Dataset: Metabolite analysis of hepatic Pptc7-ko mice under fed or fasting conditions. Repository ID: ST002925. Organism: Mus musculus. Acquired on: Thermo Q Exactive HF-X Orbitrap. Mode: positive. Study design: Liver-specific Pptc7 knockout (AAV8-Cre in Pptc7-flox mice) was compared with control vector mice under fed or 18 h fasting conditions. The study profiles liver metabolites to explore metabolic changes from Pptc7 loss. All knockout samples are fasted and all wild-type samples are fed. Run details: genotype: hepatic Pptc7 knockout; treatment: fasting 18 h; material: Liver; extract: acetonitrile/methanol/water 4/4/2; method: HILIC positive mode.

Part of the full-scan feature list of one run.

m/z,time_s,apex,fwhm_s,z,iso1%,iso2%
277.1040,53,1.8e6,3,-,-,-
79.0417,53,1.0e6,7,-,-,-
498.3062,53,7.7e5,4,-,-,-
345.1512,53,3.3e5,6,-,-,-
123.3899,54,1.3e6,7,-,-,-
122.7225,54,1.2e6,4,-,-,-
266.1720,54,1.0e6,4,-,-,-
512.3417,54,4.6e5,2,-,-,-
722.5521,54,4.2e5,2,-,-,-
263.1207,54,3.9e5,4,-,-,-
122.0473,54,3.4e5,7,-,-,-
78.0340,54,3.3e5,5,-,-,-
123.7546,54,3.2e5,4,-,-,-
188.0662,54,3.1e5,3,-,-,-
108.0558,54,1.5e6,17,-,-,-
389.1772,54,8.3e5,4,-,-,-
231.0718,54,6.3e5,3,-,-,-
238.1644,54,4.9e5,4,-,-,-
243.1199,54,4.9e5,4,-,-,-
812.5159,55,1.1e6,36,-,-,-
97.0399,55,7.2e5,4,-,-,-
343.1740,55,3.2e5,3,-,-,-
143.0812,55,5.2e5,11,-,-,-
534.3550,55,5.2e5,3,2,50,-
381.1299,55,4.1e5,4,-,-,-
89.0713,55,3.1e5,7,-,-,-
433.2035,56,1.4e6,4,1,22,-
428.2480,56,9.6e5,5,1,18,-
223.0894,56,6.6e5,3,-,-,-
411.2218,56,3.1e5,3,-,-,-
118.0864,57,9.7e5,30,-,-,-
210.0790,57,2.4e6,4,1,8,-
407.1994,57,4.9e5,4,-,-,-
121.0318,57,4.6e5,4,-,-,-
349.1824,58,3.3e6,5,1,15,-
327.2005,58,2.8e6,5,1,18,-
627.2573,58,1.9e6,4,1,35,-
165.0754,58,1.3e6,3,-,-,-
107.0857,58,5.2e5,4,-,-,-
626.2608,58,5.1e5,4,-,-,-
100.0760,58,4.9e5,18,-,-,-
129.0545,58,4.1e5,5,-,-,-
198.8114,58,4.0e5,5,-,-,-
197.4472,58,3.8e5,5,-,-,-
176.1068,58,3.6e5,3,-,-,-
135.0802,58,3.4e6,4,1,10,-
299.1482,58,3.3e6,4,1,18,-
477.2297,58,1.8e6,5,1,29,-
472.2743,58,1.8e6,6,1,17,-
789.5220,58,1.1e6,39,-,-,-
812.5445,58,8.0e5,21,1,43,-
222.1274,58,6.8e5,5,-,-,-
858.5240,58,5.6e5,21,-,-,-
983.5752,58,5.0e5,3,1,73,-
643.2308,58,4.9e5,4,-,-,-
728.3935,58,4.6e5,6,1,40,-
556.3679,58,4.1e5,5,2,61,-
316.1747,58,3.9e5,4,-,-,-
455.2478,58,3.5e5,6,-,-,-
406.1077,58,3.4e5,3,-,-,-
548.2338,58,2.9e5,3,-,-,-
102.0552,59,2.2e6,7,-,-,-
81.0452,60,1.3e6,2,-,-,-
98.0716,60,8.6e5,4,-,-,-
113.0710,60,6.1e5,2,-,-,-
649.5178,60,2.9e5,23,1,47,-
371.2267,60,9.3e5,7,1,18,-
778.5358,60,3.0e5,26,-,-,-
830.4942,60,2.9e5,7,-,-,-
521.2558,61,1.7e6,7,1,26,-
203.1386,61,1.6e6,7,1,12,-
393.2085,61,1.4e6,8,1,15,-
217.1543,61,7.2e5,7,-,-,-
517.3039,61,7.1e5,10,-,-,-
409.1825,61,4.0e5,15,-,-,-
226.1796,61,2.4e6,16,1,15,-
305.1200,62,6.0e5,7,-,-,-
261.0939,62,3.9e5,6,-,-,-
349.1463,62,3.7e5,10,-,-,-
260.1285,62,2.8e5,4,-,-,-
516.3004,63,2.5e6,9,-,-,-
266.1720,63,9.9e5,8,1,14,-
238.1466,63,4.4e5,6,-,-,-
134.0810,63,2.7e6,9,1,5,-
244.1902,63,1.8e6,16,-,-,-
200.0888,63,4.4e5,8,-,-,-
139.0499,63,3.2e5,6,-,-,-
136.0391,64,5.6e5,7,-,-,-
154.0496,65,1.1e6,6,-,-,-
453.2077,65,3.4e5,9,-,-,-
177.0655,65,2.2e6,6,1,9,-
960.5412,65,1.4e6,6,1,61,23
712.2996,65,1.1e6,5,1,38,-
289.2483,65,3.1e5,4,-,-,-
414.1736,65,3.1e5,11,-,-,-
332.2173,66,3.6e5,6,-,-,-
247.1647,66,3.4e5,5,-,-,-
415.2525,66,3.3e5,8,-,-,-
225.1330,66,3.0e5,9,-,-,-
98.0716,66,7.4e5,4,-,-,-
603.5337,66,4.2e5,7,1,47,-
437.2345,67,7.0e5,9,1,23,-
168.0652,67,6.6e5,13,-,-,-
560.3267,68,3.4e6,9,1,27,6
565.2821,68,1.5e6,8,1,26,-
247.1147,68,9.4e5,9,-,-,-
577.5181,68,8.3e5,7,1,37,-
298.1676,68,5.2e5,8,-,-,-
859.5276,68,3.4e5,20,-,-,-
575.5024,68,3.3e5,13,1,44,-
256.0745,68,3.5e5,9,-,-,-
112.0506,69,3.9e5,16,-,-,-
481.2609,70,4.8e5,10,-,-,-
223.1049,70,4.3e5,7,-,-,-
150.0547,70,3.0e5,12,-,-,-
222.1154,70,2.9e6,9,1,9,-
664.2967,71,6.4e5,9,1,48,-
183.1125,71,5.0e5,9,-,-,-
914.5444,71,2.8e5,10,-,-,-
476.3056,72,3.4e6,9,1,18,-
219.0625,72,4.8e5,10,-,-,-
252.1085,72,3.0e5,10,-,-,-
625.2824,72,2.8e5,12,-,-,-
181.1067,73,1.7e6,10,1,9,-
609.3082,73,1.2e6,11,1,30,-
395.1668,73,4.4e5,21,-,-,-
714.5050,73,3.4e5,39,-,-,-
198.1331,73,3.2e5,7,-,-,-
912.5377,73,1.5e6,10,1,62,-
421.3163,73,5.1e5,42,-,-,-
525.2870,73,3.5e5,12,-,-,-
251.0898,73,2.8e5,10,-,-,-
189.1230,74,9.6e5,6,-,-,-
253.1178,74,3.3e5,5,-,-,-
288.1489,75,2.9e5,9,-,-,-
520.3318,76,2.1e6,11,1,26,6
154.0859,79,3.7e5,22,-,-,-
256.8498,79,3.0e5,7,-,-,-
384.7711,79,8.7e5,6,2,48,-
654.3374,79,3.9e5,13,-,-,-
558.2461,79,3.0e5,29,1,39,-
69.0453,81,1.2e6,16,-,-,-
731.4898,81,4.2e5,6,1,44,-
653.3341,82,1.1e6,11,-,-,-
496.2719,82,1.0e6,21,1,29,-
694.4945,82,7.1e5,47,-,-,-
98.0716,83,5.7e5,3,-,-,-
564.3578,85,1.9e6,12,1,26,5
134.0599,85,4.4e5,5,-,-,-
257.9800,85,4.4e5,5,-,-,-
496.3056,87,3.5e5,12,-,-,-
81.0452,90,8.6e5,4,-,-,-
697.3606,90,8.2e5,13,1,34,-
608.3839,93,1.5e6,13,1,30,8
144.9819,93,1.5e6,64,-,-,-
104.0708,93,1.4e6,9,-,-,-
86.0605,93,5.0e5,23,-,-,-
150.0580,93,4.5e5,15,-,-,-
695.4980,93,3.6e5,40,-,-,-
167.0924,94,7.7e5,15,-,-,-
233.1490,94,4.3e5,11,-,-,-
123.9407,95,1.3e6,78,-,-,-
81.0452,95,1.3e6,3,-,-,-
98.0716,95,1.0e6,2,-,-,-
113.0711,95,7.3e5,9,-,-,-
192.1226,95,3.9e5,20,-,-,-
174.1122,95,3.4e5,11,-,-,-
464.2821,96,2.7e6,17,-,-,-
680.4788,96,2.4e6,71,1,48,-
522.2852,96,1.6e6,16,1,27,-
708.5103,96,1.5e6,35,1,50,13
500.3031,96,1.3e6,16,1,27,-
482.2928,96,9.2e5,18,1,39,-
460.2682,96,7.0e5,50,-,-,-
544.2670,96,6.9e5,12,1,25,-
512.2669,96,6.0e5,14,1,38,-
361.2728,96,4.0e5,27,-,-,-
140.0816,96,4.0e5,13,-,-,-
517.3298,96,4.0e5,16,1,29,-
346.2732,96,3.9e5,15,-,-,-
607.3908,96,3.8e5,42,-,-,-
526.3604,96,3.8e5,3,2,67,-
392.1915,96,3.6e5,10,-,-,-
351.2423,96,3.2e5,3,-,-,-
808.4810,96,3.2e5,9,-,-,-
534.2484,96,2.9e5,12,-,-,-
107.9670,96,2.0e6,42,-,-,-
148.9931,96,1.7e6,23,-,-,-
192.9441,96,4.6e5,10,-,-,-
146.9801,99,7.1e5,64,-,-,-
737.4344,100,1.0e6,15,1,32,-
98.0716,100,6.4e5,3,-,-,-
261.1990,100,5.2e5,9,-,-,-
243.1825,100,2.5e6,5,2,28,-
485.3577,100,1.6e6,5,1,32,8
331.3392,100,4.3e5,16,-,-,-
377.2327,101,4.4e5,15,2,33,-
736.4311,102,2.7e6,16,-,-,-
285.2530,102,6.4e5,8,1,18,-
741.3867,102,5.0e5,12,1,33,-
